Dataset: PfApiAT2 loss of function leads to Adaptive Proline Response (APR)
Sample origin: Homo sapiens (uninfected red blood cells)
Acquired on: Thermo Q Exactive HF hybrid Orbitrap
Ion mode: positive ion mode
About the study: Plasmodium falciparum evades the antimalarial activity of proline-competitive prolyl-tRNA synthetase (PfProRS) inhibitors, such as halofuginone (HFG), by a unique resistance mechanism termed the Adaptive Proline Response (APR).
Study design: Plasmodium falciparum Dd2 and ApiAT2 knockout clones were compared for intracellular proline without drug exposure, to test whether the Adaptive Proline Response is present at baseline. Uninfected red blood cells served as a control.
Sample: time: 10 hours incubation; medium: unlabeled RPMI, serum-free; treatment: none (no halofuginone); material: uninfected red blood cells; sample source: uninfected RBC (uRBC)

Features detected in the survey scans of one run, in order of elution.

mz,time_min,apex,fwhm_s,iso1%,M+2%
230.113,8.18,1.3e6,3,-,-
152.031,8.18,1.2e6,4,7,-
144.982,8.18,1.1e6,11,-,-
101.071,8.18,1.0e6,2,-,-
70.065,8.18,7.9e5,1,-,-
317.076,8.18,2.5e5,3,-,-
743.113,8.18,2.3e5,3,-,-
224.986,8.18,8.3e5,6,-,-
167.021,8.18,4.2e5,3,-,-
527.142,8.18,3.1e5,3,-,-
268.069,8.18,1.2e6,3,10,10
148.073,8.18,3.5e5,5,-,-
171.076,8.18,2.2e5,4,-,-
151.047,8.19,1.3e6,4,6,-
252.095,8.19,3.5e5,3,-,-
191.040,8.19,2.7e6,5,6,-
391.038,8.19,1.7e6,4,-,-
375.064,8.19,1.3e6,3,-,-
559.089,8.19,1.0e6,3,19,13
543.116,8.19,9.6e5,3,16,-
575.063,8.19,6.0e5,3,-,-
123.081,8.19,4.7e5,6,-,-
359.090,8.19,4.1e5,4,-,-
134.045,8.19,3.4e5,17,-,-
223.991,8.19,3.1e5,5,-,-
727.139,8.19,2.8e5,3,30,-
711.165,8.19,2.4e5,3,-,-
393.036,8.19,2.2e5,5,-,-
131.162,8.20,4.4e5,21,-,-
443.052,8.20,2.8e5,5,-,-
102.128,8.20,2.7e6,2,-,-
186.214,8.21,3.6e5,9,-,-
116.074,8.22,1.0e6,5,-,-
214.098,8.22,2.8e5,22,-,-
344.059,8.22,2.7e5,3,-,-
512.110,8.22,2.7e5,2,-,-
151.144,8.22,1.5e6,3,7,-
360.033,8.23,3.3e5,3,-,-
428.020,8.23,2.3e5,3,-,-
114.032,8.23,2.2e5,3,-,-
